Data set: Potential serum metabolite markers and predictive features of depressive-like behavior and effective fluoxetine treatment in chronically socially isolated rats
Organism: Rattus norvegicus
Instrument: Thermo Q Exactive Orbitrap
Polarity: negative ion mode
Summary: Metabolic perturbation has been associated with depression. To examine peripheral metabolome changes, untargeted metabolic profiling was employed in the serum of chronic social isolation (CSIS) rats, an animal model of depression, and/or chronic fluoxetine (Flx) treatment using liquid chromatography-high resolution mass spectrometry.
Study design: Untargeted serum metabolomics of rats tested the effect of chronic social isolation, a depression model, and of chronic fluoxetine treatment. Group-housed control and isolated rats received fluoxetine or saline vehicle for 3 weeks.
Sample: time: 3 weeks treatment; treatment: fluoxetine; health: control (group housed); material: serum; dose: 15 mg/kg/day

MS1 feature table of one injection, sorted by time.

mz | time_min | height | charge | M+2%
259.018 | 5.05 | 3.1e4 | - | -
187.020 | 5.05 | 2.9e4 | - | -
375.194 | 5.05 | 2.5e4 | - | -
189.998 | 5.05 | 2.4e4 | - | -
386.066 | 5.05 | 2.2e4 | - | -
439.161 | 5.05 | 1.7e4 | - | -
263.058 | 5.05 | 1.7e4 | - | -
297.061 | 5.05 | 1.7e4 | - | -
531.854 | 5.05 | 1.5e4 | - | -
305.060 | 5.05 | 1.5e4 | - | -
415.161 | 5.05 | 1.4e4 | - | -
553.301 | 5.05 | 1.3e4 | - | -
143.036 | 5.05 | 8.0e3 | - | -
230.997 | 5.10 | 3.2e5 | 1 | 5
185.023 | 5.10 | 1.1e5 | - | -
195.052 | 5.10 | 7.6e4 | - | -
146.967 | 5.10 | 4.9e4 | - | -
131.036 | 5.10 | 4.6e4 | - | -
239.077 | 5.10 | 3.3e4 | - | -
188.003 | 5.10 | 3.1e4 | - | -
212.042 | 5.10 | 1.7e4 | - | -
373.039 | 5.10 | 1.7e4 | - | -
94.005 | 5.10 | 1.7e4 | - | -
162.024 | 5.10 | 1.6e4 | - | -
187.008 | 5.10 | 1.5e4 | - | -
100.041 | 5.10 | 1.5e4 | - | -
156.031 | 5.10 | 1.5e4 | - | -
398.101 | 5.10 | 1.3e4 | - | -
258.982 | 5.10 | 1.2e4 | - | -
146.984 | 5.10 | 1.1e4 | - | -
91.004 | 5.15 | 4.0e5 | - | -
157.028 | 5.15 | 1.0e5 | - | -
351.104 | 5.15 | 8.4e4 | - | -
417.177 | 5.15 | 2.7e4 | - | -
272.050 | 5.15 | 2.6e4 | - | -
365.120 | 5.15 | 2.4e4 | - | -
125.073 | 5.15 | 2.0e4 | - | -
305.034 | 5.15 | 1.9e4 | - | -
197.007 | 5.15 | 1.9e4 | - | -
223.050 | 5.15 | 1.8e4 | - | -
347.135 | 5.15 | 1.5e4 | - | -
155.047 | 5.15 | 1.5e4 | - | -
403.197 | 5.15 | 1.4e4 | - | -
345.155 | 5.15 | 1.4e4 | - | -
325.096 | 5.15 | 1.4e4 | - | -
373.114 | 5.15 | 1.3e4 | - | -
363.166 | 5.15 | 1.2e4 | - | -
408.980 | 5.15 | 1.2e4 | - | -
232.007 | 5.15 | 1.2e4 | - | -
135.029 | 5.15 | 9.9e3 | - | -
201.039 | 5.15 | 9.7e3 | - | -
102.021 | 5.15 | 7.7e3 | - | -
308.073 | 5.21 | 4.0e5 | 1 | -
245.114 | 5.21 | 3.4e5 | 1 | -
458.087 | 5.21 | 1.8e5 | - | -
335.110 | 5.21 | 1.8e5 | 1 | -
167.057 | 5.21 | 1.1e5 | - | -
159.025 | 5.21 | 7.0e4 | - | -
421.110 | 5.21 | 5.0e4 | - | -
250.068 | 5.21 | 5.0e4 | - | -
458.123 | 5.21 | 3.8e4 | - | -
145.063 | 5.21 | 3.3e4 | - | -
265.083 | 5.21 | 3.2e4 | - | -
186.042 | 5.21 | 2.7e4 | - | -
433.157 | 5.21 | 2.7e4 | - | -
138.032 | 5.21 | 2.5e4 | - | -
269.114 | 5.21 | 2.1e4 | - | -
175.018 | 5.21 | 2.1e4 | - | -
121.945 | 5.21 | 2.0e4 | - | -
175.033 | 5.21 | 1.9e4 | - | -
127.053 | 5.21 | 1.9e4 | - | -
343.095 | 5.21 | 1.7e4 | - | -
150.036 | 5.21 | 1.6e4 | - | -
236.060 | 5.21 | 1.5e4 | - | -
232.984 | 5.21 | 1.2e4 | - | -
277.074 | 5.21 | 1.2e4 | - | -
230.067 | 5.21 | 1.1e4 | - | -
322.097 | 5.21 | 9.5e3 | - | -
116.922 | 5.21 | 8.2e3 | - | -
219.068 | 5.27 | 1.5e5 | - | -
132.031 | 5.27 | 8.1e4 | - | -
235.063 | 5.27 | 6.7e4 | - | -
411.107 | 5.27 | 4.8e4 | - | -
218.072 | 5.27 | 4.7e4 | - | -
119.948 | 5.27 | 3.9e4 | - | -
438.127 | 5.27 | 3.1e4 | - | -
92.929 | 5.27 | 2.9e4 | - | -
234.067 | 5.27 | 1.9e4 | - | -
173.046 | 5.27 | 1.2e4 | - | -
169.063 | 5.27 | 1.2e4 | - | -
171.987 | 5.27 | 8.5e3 | - | -
185.013 | 5.32 | 8.0e4 | - | -
234.008 | 5.32 | 3.9e4 | - | -
211.083 | 5.32 | 3.8e4 | - | -
421.136 | 5.32 | 2.7e4 | - | -
165.078 | 5.32 | 2.6e4 | - | -
413.105 | 5.32 | 2.0e4 | - | -
117.930 | 5.32 | 1.8e4 | - | -
269.947 | 5.32 | 1.5e4 | - | -
102.958 | 5.32 | 1.5e4 | - | -
